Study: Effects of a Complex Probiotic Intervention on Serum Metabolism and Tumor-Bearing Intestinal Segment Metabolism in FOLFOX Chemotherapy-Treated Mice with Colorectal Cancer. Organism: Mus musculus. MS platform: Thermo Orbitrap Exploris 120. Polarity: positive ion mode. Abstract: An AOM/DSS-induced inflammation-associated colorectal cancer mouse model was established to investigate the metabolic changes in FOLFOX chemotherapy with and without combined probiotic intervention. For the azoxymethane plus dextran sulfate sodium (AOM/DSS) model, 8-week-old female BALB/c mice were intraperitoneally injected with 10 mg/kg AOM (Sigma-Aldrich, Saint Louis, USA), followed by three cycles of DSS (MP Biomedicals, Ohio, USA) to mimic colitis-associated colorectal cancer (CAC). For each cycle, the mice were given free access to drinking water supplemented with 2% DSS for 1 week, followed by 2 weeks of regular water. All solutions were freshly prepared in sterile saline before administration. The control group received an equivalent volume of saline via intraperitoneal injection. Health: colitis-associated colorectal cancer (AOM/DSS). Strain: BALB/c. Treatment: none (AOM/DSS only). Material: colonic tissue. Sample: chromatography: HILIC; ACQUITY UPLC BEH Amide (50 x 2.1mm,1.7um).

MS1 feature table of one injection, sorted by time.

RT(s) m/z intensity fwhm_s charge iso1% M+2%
278 521.969 1.4e5 8 - - -
278 284.032 1.4e5 7 - - -
278 224.128 1.2e5 63 - - -
278 557.822 1.2e5 9 - - -
278 308.188 1.1e5 11 - - -
278 882.601 1.1e5 4 - - -
278 304.022 1.0e5 6 - - -
278 198.088 1.0e5 9 - - -
278 476.277 9.9e4 11 - - -
278 191.168 9.8e4 37 - - -
279 326.014 5.7e5 9 - - -
279 363.999 3.7e5 9 - - -
279 307.180 1.5e5 9 - - -
279 202.977 1.5e5 7 - - -
279 418.005 1.5e5 10 - - -
279 412.750 1.2e5 11 - - -
279 243.074 1.1e5 7 - - -
279 439.965 1.1e5 6 - - -
279 749.711 1.0e5 14 - - -
279 158.128 9.8e4 17 - - -
280 382.075 1.8e5 10 - - -
280 177.957 1.0e5 48 - - -
280 556.820 4.0e5 11 2 62 -
280 341.989 2.5e5 9 - - -
280 262.065 2.1e5 5 - - -
280 204.147 1.3e5 21 - - -
280 563.923 1.1e5 7 - - -
280 421.983 1.1e5 6 - - -
280 173.134 1.1e5 7 - - -
281 345.078 2.8e5 5 - - -
281 655.935 1.5e5 5 - - -
281 341.004 1.5e5 5 - - -
281 522.264 1.4e5 9 3 67 -
281 430.862 1.2e5 11 - - -
281 423.991 1.1e5 9 - - -
281 895.824 1.1e5 11 - - -
281 656.078 1.1e5 4 - - -
281 279.677 9.9e4 5 - - -
282 357.934 2.6e5 16 - - -
282 414.884 2.1e5 13 - - -
282 142.035 1.8e5 70 - - -
282 300.984 1.3e5 21 - - -
282 379.916 1.1e5 22 - - -
282 375.224 2.7e5 3 - - -
282 275.934 2.0e5 39 - - -
283 478.769 4.9e5 5 2 45 -
283 437.261 3.9e5 3 2 56 -
283 288.253 2.7e5 52 - - -
283 218.984 2.1e5 51 - - -
283 278.669 1.4e5 13 - - -
283 442.747 1.3e5 3 2 62 -
283 602.342 1.3e5 10 - - -
284 323.698 6.4e5 3 - - -
284 226.180 3.2e5 77 - - -
284 380.858 2.6e5 28 - - -
284 451.240 2.0e5 9 3 81 -
284 396.832 1.6e5 31 - - -
284 259.957 1.9e5 39 - - -
284 210.133 1.7e5 70 - - -
285 293.098 8.4e5 19 1 13 -
285 484.277 5.2e5 3 1 25 -
285 316.690 5.1e5 3 2 33 -
285 222.001 2.3e5 46 - - -
285 295.850 1.5e5 12 - - -
285 204.098 1.5e5 47 - - -
286 235.092 1.2e6 44 1 9 -
286 278.881 3.6e5 37 - - -
286 262.907 3.5e5 37 - - -
286 226.211 1.2e5 80 - - -
286 132.077 8.5e5 36 - - -
286 300.683 1.8e5 3 - - -
286 216.134 1.5e5 76 - - -
287 294.855 9.9e4 35 - - -
288 106.086 3.0e5 42 - - -
288 346.009 2.8e5 10 - - -
288 328.695 6.8e5 4 2 38 -
288 99.055 1.7e5 40 - - -
289 151.061 3.5e5 80 - - -
289 201.644 1.1e5 12 - - -
289 305.520 1.1e5 29 - - -
289 295.078 1.0e5 14 - - -
290 546.806 6.5e5 4 2 67 -
290 364.873 5.8e5 3 3 59 -
290 175.126 3.2e5 17 - - -
290 197.101 2.6e5 18 - - -
291 116.070 1.5e6 40 1 6 -
291 152.070 4.6e5 80 - - -
291 115.086 1.5e5 38 - - -
291 666.667 1.3e5 10 - - -
292 158.092 1.0e6 19 1 7 -
292 189.134 8.2e5 22 1 8 -
292 176.116 6.7e5 17 - - -
292 110.071 4.2e5 33 - - -
292 301.152 3.0e5 3 - - -
292 139.050 2.0e5 37 - - -
292 184.084 1.4e5 8 - - -
292 86.060 1.2e5 44 - - -
292 157.108 1.2e5 18 - - -
293 130.086 7.2e5 18 - - -
293 133.097 4.4e5 22 - - -
293 84.081 2.8e5 26 - - -
293 166.086 2.5e5 84 - - -
293 364.203 2.2e5 3 - - -
293 305.186 2.1e5 30 - - -
293 130.097 1.1e5 26 - - -
293 325.160 2.4e5 10 - - -
293 252.163 2.3e5 7 2 23 -
293 169.094 1.7e5 9 - - -
293 666.334 1.1e5 8 1 52 -
294 185.115 1.7e5 8 - - -
295 260.197 1.9e6 5 1 13 -
295 279.159 1.4e5 40 - - -
295 514.292 1.4e5 4 - - -
296 175.105 1.5e5 7 - - -
296 491.762 1.2e5 4 - - -
297 157.080 5.2e5 32 1 14 -
297 240.111 1.7e5 3 - - -
298 230.175 1.0e5 37 - - -
298 161.128 1.2e6 4 1 8 -
298 119.118 4.2e5 4 - - -
298 149.023 1.9e5 81 - - -
298 144.102 1.5e5 4 - - -
298 341.218 9.9e4 8 - - -
299 233.642 1.0e5 6 - - -
300 273.653 7.6e5 4 2 24 -
302 175.143 7.3e5 11 1 10 -
302 298.187 1.6e5 22 - - -
303 357.250 1.5e6 5 1 17 -
303 208.156 2.7e5 14 - - -
303 146.081 2.1e5 44 - - -
303 323.206 1.8e5 4 2 27 -
303 179.128 1.1e5 6 - - -
303 240.925 1.0e5 34 - - -
305 186.123 1.1e5 29 - - -
305 243.158 1.0e5 4 - - -
305 428.250 1.1e5 7 2 50 -
306 185.128 1.3e5 14 - - -
306 316.198 1.2e5 4 - - -
307 369.250 1.1e6 6 1 17 -
307 251.166 1.1e5 6 - - -
309 244.190 1.9e5 37 - - -
309 212.164 1.7e5 77 - - -
309 151.096 1.0e5 56 - - -
310 74.060 4.6e5 39 - - -
310 276.196 4.5e5 40 1 18 -
310 228.196 4.3e5 78 1 15 -
310 300.892 2.6e5 34 - - -
310 151.625 2.0e5 5 2 25 -
310 290.269 1.5e5 70 - - -
310 177.087 1.5e5 30 - - -
310 271.674 1.4e5 4 2 32 -
310 162.076 1.4e5 41 - - -
310 131.081 1.4e5 43 - - -
310 109.076 1.3e5 42 - - -
310 122.081 1.0e6 45 - - -
310 123.055 2.0e5 44 - - -
310 316.866 2.0e5 34 - - -
311 104.070 5.2e5 43 - - -
311 126.055 2.8e5 47 - - -
311 92.070 1.3e5 39 - - -
311 214.180 1.0e5 39 - - -
311 167.118 9.8e4 89 - - -
312 179.118 4.0e5 88 - - -
312 616.177 2.2e5 31 1 41 -
312 202.180 1.2e5 64 - - -
312 263.175 1.1e5 80 - - -
312 174.896 1.1e5 46 - - -
312 153.138 1.0e5 19 - - -
313 97.076 1.3e6 41 1 5 -
313 164.930 3.2e5 32 - - -
313 219.174 2.0e5 10 - - -
314 142.948 6.5e5 40 - - -
314 220.925 3.8e5 20 - - -
314 111.091 3.4e5 37 - - -
314 191.154 1.6e5 17 - - -
314 175.111 1.4e5 8 - - -
314 230.248 1.1e5 10 - - -
315 158.165 1.9e6 40 1 9 -
315 144.982 1.1e6 55 1 4 52
315 158.922 3.9e5 40 - - -
315 137.107 2.8e5 27 1 9 -
315 165.138 2.3e5 21 1 12 -
315 236.899 2.2e5 17 - - -
315 120.081 4.1e5 23 - - -
315 180.904 2.8e5 30 - - -
315 177.138 2.3e5 19 - - -
315 151.123 1.9e5 19 - - -
315 106.065 1.3e5 30 - - -
315 123.091 1.3e5 36 - - -
316 246.922 1.2e5 16 - - -
316 163.123 1.1e5 24 - - -
317 196.878 1.1e5 30 - - -
318 72.081 6.4e5 50 - - -
318 243.899 1.1e5 19 - - -
319 89.107 3.7e5 42 - - -
319 146.165 4.4e5 21 1 8 -
319 276.207 1.1e5 17 - - -
323 205.170 1.1e5 19 - - -
323 233.915 9.8e4 27 - - -
326 130.159 9.3e5 14 1 8 -
326 246.196 1.6e5 23 - - -
327 183.149 1.2e5 26 - - -
327 128.953 1.0e5 32 - - -
327 144.927 1.4e5 33 - - -
328 260.212 1.9e5 17 1 20 -
328 322.910 1.6e5 28 1 19 -
333 338.884 1.7e5 29 1 19 -
335 74.096 1.5e6 17 - - -
339 74.096 1.7e6 3 - - -
344 83.060 1.7e6 4 - - -
353 123.941 1.0e6 27 - - -
353 139.915 7.8e5 20 - - -
